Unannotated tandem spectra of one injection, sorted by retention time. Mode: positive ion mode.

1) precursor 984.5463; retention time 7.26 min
911.5287 1
939.5248 1
967.5195 1
968.5146 1
970.5283 1
982.5295 2
984.5443 100

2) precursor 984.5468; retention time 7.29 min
911.5262 1
939.5217 1
967.5201 2
968.5162 1
970.5297 1
982.5274 1
984.5443 100

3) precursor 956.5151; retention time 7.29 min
939.4891 2
954.5324 2
956.5123 100

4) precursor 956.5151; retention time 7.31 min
883.4976 1
911.4920 1
939.4892 2
954.5356 1
956.5137 100

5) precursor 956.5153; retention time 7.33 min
883.4982 1
911.4913 1
939.4896 1
940.4941 1
954.5362 1
956.5148 100

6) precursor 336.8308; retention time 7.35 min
330.8277 5
331.1564 7
336.8311 100

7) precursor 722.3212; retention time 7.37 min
139.0879 6
142.0436 35
165.0659 8
183.0764 15
184.0543 44
188.0484 19
230.0594 100
231.0613 12
249.0895 5
277.1586 9
319.1682 7
475.2609 9
720.3061 16
722.3201 66

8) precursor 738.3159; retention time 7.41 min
139.0876 3
140.0273 3
142.0435 23
171.0809 3
183.0779 4
184.0542 28
188.0487 14
212.0487 7
227.1436 3
230.0592 64
231.0622 6
239.1446 5
241.1597 8
738.3155 100

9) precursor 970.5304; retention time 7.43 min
897.5151 2
898.5178 1
925.5099 1
926.5089 1
952.5211 1
953.5061 2
954.5080 1
970.5314 100

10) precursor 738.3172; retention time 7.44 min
139.0865 4
140.0274 4
140.0703 2
142.0431 26
157.0646 4
166.0473 3
171.0799 3
183.0769 5
184.0537 32
186.0324 2
188.0484 16
199.1481 4
212.0479 9
227.1434 6
230.0594 62
231.0619 7
232.0571 3
239.1431 6
241.1573 5
271.1718 2
720.3060 3
738.3156 100

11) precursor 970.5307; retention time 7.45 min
897.5154 1
898.5196 1
925.5115 1
926.5101 1
953.5082 2
954.5087 1
970.5314 100

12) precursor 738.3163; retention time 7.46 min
139.0858 3
140.0271 4
142.0432 27
157.0626 3
165.0650 3
166.0479 3
171.0792 3
183.0779 4
184.0536 29
185.0568 3
188.0486 14
199.1484 4
212.0490 7
227.1432 5
230.0591 61
231.0624 7
232.0574 3
239.1436 6
241.1582 8
253.1598 2
269.1556 3
738.3157 100

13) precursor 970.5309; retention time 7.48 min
897.5146 2
898.5200 1
925.5102 1
926.5084 1
953.5063 2
954.5080 1
970.5313 100

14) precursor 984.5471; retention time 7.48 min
911.5305 1
912.5330 1
967.5208 2
968.5242 1
970.5297 1
982.5294 1
984.5452 100

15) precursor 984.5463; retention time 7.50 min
911.5307 1
912.5336 1
939.5221 1
967.5225 2
968.5208 1
970.5285 1
982.5311 1
984.5452 100

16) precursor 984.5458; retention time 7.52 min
911.5297 1
912.5334 1
939.5234 1
967.5201 2
968.5199 1
970.5308 1
982.5294 1
984.5450 100

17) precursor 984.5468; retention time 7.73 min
911.5294 1
912.5342 1
939.5240 1
940.5242 1
967.5192 2
968.5210 1
982.5276 2
984.5450 100

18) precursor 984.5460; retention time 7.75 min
509.3057 1
560.1955 1
911.5311 1
912.5353 1
939.5255 1
940.5287 1
966.5374 1
967.5230 2
968.5253 1
982.5300 1
984.5463 100

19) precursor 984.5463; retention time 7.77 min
911.5341 1
912.5356 1
939.5299 1
940.5267 1
967.5244 2
968.5237 1
982.5318 1
984.5482 100

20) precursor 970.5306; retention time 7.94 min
897.5154 2
898.5175 1
925.5093 1
926.5091 1
936.4844 1
952.5203 1
953.5063 2
954.5076 1
970.5317 100

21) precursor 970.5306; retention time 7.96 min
897.5141 2
898.5182 1
925.5088 1
926.5093 1
953.5065 2
954.5066 1
970.5308 100

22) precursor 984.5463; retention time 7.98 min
911.5297 1
912.5334 1
939.5234 1
940.5236 1
967.5210 2
968.5234 1
982.5300 1
984.5458 100

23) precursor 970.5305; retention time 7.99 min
897.5132 2
898.5172 1
925.5087 1
926.5091 1
952.5201 1
953.5071 2
954.5059 1
970.5298 100

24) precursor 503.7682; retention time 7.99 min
70.0647 5
112.0865 4
156.1748 11
341.8360 11
501.7807 14
503.7668 100

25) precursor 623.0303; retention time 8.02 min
125.9903 13
269.9351 10
287.9486 14
289.9434 16
331.9538 23
351.9589 17
393.9695 36
413.9797 24
415.9733 18
455.9881 28
475.9948 29
477.9907 34
540.0071 73
558.0151 24
623.0317 100

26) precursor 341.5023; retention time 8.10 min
70.0649 6
317.1633 6
326.4974 7
335.4996 9
341.5026 100

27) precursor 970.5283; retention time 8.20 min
953.5048 2
968.5503 12
970.5310 100

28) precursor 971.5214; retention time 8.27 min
158.0923 1
175.1202 1
953.5056 1
968.5515 8
969.5529 6
971.5173 100

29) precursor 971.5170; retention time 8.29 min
158.0915 1
175.1170 1
898.5048 1
953.5103 1
954.5007 1
968.5499 6
969.5522 5
971.5168 100

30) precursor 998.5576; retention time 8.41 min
984.5457 7
985.5455 4
996.5458 75
998.5605 100

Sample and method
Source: Pseudoalteromonas
Instrument: impact II
Study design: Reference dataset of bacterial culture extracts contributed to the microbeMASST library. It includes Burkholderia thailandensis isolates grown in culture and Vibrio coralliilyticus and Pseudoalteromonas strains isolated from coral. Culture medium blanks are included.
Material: bacterial culture from coral isolate
Extract: dried (lyophilized) material
